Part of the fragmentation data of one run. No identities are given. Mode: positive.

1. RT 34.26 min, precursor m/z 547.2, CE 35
{"peaks": {"188.0": 54, "205.0": 100, "374.4": 3, "520.6": 2, "536.2": 3}}

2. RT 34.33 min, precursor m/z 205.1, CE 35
{"peaks": {"187.9": 100}}

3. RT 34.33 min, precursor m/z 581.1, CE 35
{"peaks": {"287.0": 100}}

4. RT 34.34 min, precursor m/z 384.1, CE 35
{"peaks": {"163.0": 22, "180.9": 100, "349.0": 35, "365.7": 3, "366.6": 34}}

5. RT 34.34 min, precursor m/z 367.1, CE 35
{"peaks": {"162.9": 100, "169.1": 15, "221.0": 7, "229.1": 9, "257.3": 8, "323.2": 11, "331.0": 6, "339.3": 12, "348.4": 7, "349.1": 65}}

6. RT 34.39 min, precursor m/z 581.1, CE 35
{"peaks": {"287.0": 100}}

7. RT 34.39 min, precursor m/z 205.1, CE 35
{"peaks": {"188.0": 100}}

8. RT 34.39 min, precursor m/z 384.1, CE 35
{"peaks": {"162.9": 22, "181.0": 100, "349.0": 36, "365.7": 5, "366.6": 26}}

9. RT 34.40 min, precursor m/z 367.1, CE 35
{"peaks": {"144.9": 5, "163.0": 100, "168.9": 6, "181.1": 6, "306.5": 12, "319.4": 5, "321.0": 4, "323.0": 4, "348.4": 5, "349.1": 81}}

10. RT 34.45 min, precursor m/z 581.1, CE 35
{"peaks": {"287.0": 100}}

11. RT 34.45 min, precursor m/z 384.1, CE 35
{"peaks": {"162.9": 22, "180.9": 100, "349.0": 34, "365.4": 2, "366.6": 27}}

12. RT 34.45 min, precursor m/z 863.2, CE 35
{"peaks": {"287.0": 100}}

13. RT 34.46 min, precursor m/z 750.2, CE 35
{"peaks": {"287.1": 9, "293.0": 9, "349.0": 15, "383.9": 100, "440.4": 9, "521.1": 19, "585.0": 12, "586.3": 8, "668.2": 23, "682.8": 8}}

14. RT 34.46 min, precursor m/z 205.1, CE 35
{"peaks": {"187.9": 100}}

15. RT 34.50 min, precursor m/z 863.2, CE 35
{"peaks": {"287.0": 100}}

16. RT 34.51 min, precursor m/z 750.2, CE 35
{"peaks": {"293.2": 19, "313.3": 6, "349.0": 17, "366.5": 7, "383.9": 100, "440.0": 8, "521.2": 23, "585.2": 11, "587.7": 7, "668.1": 22}}

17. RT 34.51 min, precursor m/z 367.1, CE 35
{"peaks": {"145.0": 12, "159.0": 5, "163.0": 100, "168.9": 5, "247.0": 7, "307.1": 5, "339.2": 13, "348.3": 12, "349.1": 64, "350.4": 6}}

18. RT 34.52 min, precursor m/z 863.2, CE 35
{"peaks": {"287.0": 100, "288.1": 14}}

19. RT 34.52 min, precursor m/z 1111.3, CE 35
{"peaks": {"420.8": 11, "513.4": 9, "581.2": 13, "655.2": 31, "743.4": 10, "858.6": 15, "882.1": 7, "949.2": 100, "1045.8": 35, "1093.2": 15}}

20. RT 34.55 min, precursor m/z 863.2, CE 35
{"peaks": {"287.1": 100}}

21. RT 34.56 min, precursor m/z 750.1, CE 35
{"peaks": {"293.0": 6, "348.9": 11, "366.0": 5, "366.8": 5, "383.9": 100, "440.0": 7, "521.1": 15, "585.2": 14, "603.0": 5, "668.3": 15}}

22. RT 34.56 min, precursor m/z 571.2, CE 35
{"peaks": {"188.1": 50, "205.0": 100, "408.0": 2, "449.1": 3, "450.0": 2, "553.0": 4}}

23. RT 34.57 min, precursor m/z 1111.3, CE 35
{"peaks": {"581.4": 5, "655.2": 21, "729.1": 6, "743.2": 15, "817.3": 11, "905.2": 21, "949.1": 100, "963.2": 8, "979.0": 8, "1008.2": 8}}

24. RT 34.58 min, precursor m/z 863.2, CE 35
{"peaks": {"287.0": 100, "288.1": 16}}

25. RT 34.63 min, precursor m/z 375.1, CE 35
{"peaks": {"126.9": 100}}

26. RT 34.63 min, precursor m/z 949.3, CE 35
{"peaks": {"287.0": 100, "931.2": 15}}

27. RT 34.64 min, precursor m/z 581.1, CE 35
{"peaks": {"287.0": 100, "288.0": 11}}

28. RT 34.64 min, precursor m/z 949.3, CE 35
{"peaks": {"287.1": 100, "288.1": 14, "931.2": 8, "932.2": 3}}

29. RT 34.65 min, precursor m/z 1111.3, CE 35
{"peaks": {"463.7": 20, "493.1": 17, "581.2": 15, "655.2": 67, "816.9": 23, "864.9": 36, "876.5": 22, "949.2": 100, "963.6": 21, "1063.5": 13}}

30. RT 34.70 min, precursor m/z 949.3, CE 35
{"peaks": {"287.0": 100}}

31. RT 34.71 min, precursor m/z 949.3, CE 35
{"peaks": {"287.0": 100, "288.1": 10}}

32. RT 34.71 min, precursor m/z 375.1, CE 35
{"peaks": {"126.9": 100}}

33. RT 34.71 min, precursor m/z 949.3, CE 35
{"peaks": {"287.1": 100, "288.0": 48, "289.0": 6}}

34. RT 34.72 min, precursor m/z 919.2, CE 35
{"peaks": {"287.0": 100, "901.2": 3}}

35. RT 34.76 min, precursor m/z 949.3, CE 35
{"peaks": {"287.1": 100}}

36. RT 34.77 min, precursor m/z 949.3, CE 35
{"peaks": {"287.0": 100, "288.0": 13}}

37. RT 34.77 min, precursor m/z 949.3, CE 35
{"peaks": {"287.0": 100, "288.0": 58, "289.1": 8}}

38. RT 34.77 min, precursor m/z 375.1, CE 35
{"peaks": {"126.9": 100}}

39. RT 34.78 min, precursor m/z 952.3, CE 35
{"peaks": {"287.0": 100, "288.0": 69, "289.1": 41, "290.1": 6}}

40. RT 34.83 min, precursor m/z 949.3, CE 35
{"peaks": {"287.0": 100, "288.0": 56, "289.1": 13}}

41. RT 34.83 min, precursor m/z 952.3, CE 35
{"peaks": {"287.0": 100, "288.0": 66, "289.0": 40, "290.1": 5}}

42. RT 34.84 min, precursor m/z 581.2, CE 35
{"peaks": {"287.0": 100}}

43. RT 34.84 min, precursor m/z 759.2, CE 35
{"peaks": {"301.2": 63, "302.2": 49, "434.1": 17, "527.1": 36, "587.7": 24, "686.5": 100}}

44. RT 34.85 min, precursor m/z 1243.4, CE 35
{"peaks": {"403.1": 15, "594.0": 20, "624.9": 15, "639.1": 75, "640.1": 100, "641.2": 20, "919.1": 61, "1080.7": 17, "1081.4": 64, "1224.1": 14}}

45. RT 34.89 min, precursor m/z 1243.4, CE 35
{"peaks": {"404.1": 21, "449.1": 16, "593.4": 14, "639.3": 69, "640.2": 97, "641.2": 26, "787.2": 33, "905.4": 26, "919.2": 93, "1081.3": 100}}

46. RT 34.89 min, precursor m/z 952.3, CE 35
{"peaks": {"287.1": 100, "288.1": 74, "289.0": 42, "290.0": 4}}

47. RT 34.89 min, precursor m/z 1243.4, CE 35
{"peaks": {"625.0": 32, "639.3": 21, "640.2": 21, "641.2": 14, "787.3": 13, "905.2": 15, "919.2": 85, "920.0": 15, "1081.0": 100, "1082.1": 27}}

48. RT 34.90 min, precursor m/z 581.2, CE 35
{"peaks": {"287.0": 100}}

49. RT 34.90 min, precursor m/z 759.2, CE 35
{"peaks": {"298.9": 32, "301.2": 93, "302.1": 92, "303.3": 28, "450.2": 34, "465.2": 100, "510.4": 32, "653.4": 34, "701.6": 40, "739.4": 41}}

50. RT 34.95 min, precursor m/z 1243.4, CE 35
{"peaks": {"625.0": 22, "639.1": 52, "640.1": 94, "641.2": 52, "787.3": 24, "918.6": 36, "919.2": 100, "1080.5": 26, "1081.3": 90, "1127.1": 20}}

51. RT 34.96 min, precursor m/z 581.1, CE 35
{"peaks": {"287.0": 100}}

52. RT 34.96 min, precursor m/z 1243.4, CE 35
{"peaks": {"407.3": 15, "611.1": 17, "625.2": 42, "641.2": 45, "743.2": 17, "787.4": 23, "919.0": 100, "920.1": 24, "1080.9": 56, "1082.1": 18}}

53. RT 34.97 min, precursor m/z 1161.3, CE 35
{"peaks": {"573.1": 5, "735.2": 5, "867.2": 100, "1029.3": 3}}

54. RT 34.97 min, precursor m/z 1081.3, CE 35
{"peaks": {"449.1": 38, "581.1": 17, "625.1": 6, "743.1": 7, "768.4": 6, "787.0": 21, "919.1": 100, "931.4": 13, "1027.3": 5, "1063.1": 9}}

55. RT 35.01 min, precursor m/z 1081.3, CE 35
{"peaks": {"449.1": 34, "581.1": 9, "625.2": 7, "742.9": 11, "787.2": 14, "905.3": 5, "919.1": 100, "919.8": 7, "949.3": 7, "1015.3": 6}}

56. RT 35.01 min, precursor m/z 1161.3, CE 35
{"peaks": {"573.1": 5, "735.2": 5, "867.2": 100, "1029.1": 4}}

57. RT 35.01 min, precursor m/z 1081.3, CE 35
{"peaks": {"431.2": 5, "449.1": 11, "581.1": 17, "625.2": 7, "743.1": 15, "787.2": 23, "905.3": 6, "919.1": 100, "920.1": 34, "1062.9": 5}}

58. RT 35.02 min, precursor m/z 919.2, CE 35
{"peaks": {"287.0": 100, "301.1": 11}}

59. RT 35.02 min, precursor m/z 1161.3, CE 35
{"peaks": {"573.1": 4, "735.2": 4, "867.2": 100, "868.2": 33, "1029.2": 4}}

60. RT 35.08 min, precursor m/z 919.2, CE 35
{"peaks": {"287.0": 100}}

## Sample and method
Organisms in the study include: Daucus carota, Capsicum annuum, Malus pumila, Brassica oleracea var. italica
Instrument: LTQ-FT (Thermo Fisher Scientific)
Sample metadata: isolate: KDRI2022_SE62_KP004; organism: Daucus carota; tissue: root
Project: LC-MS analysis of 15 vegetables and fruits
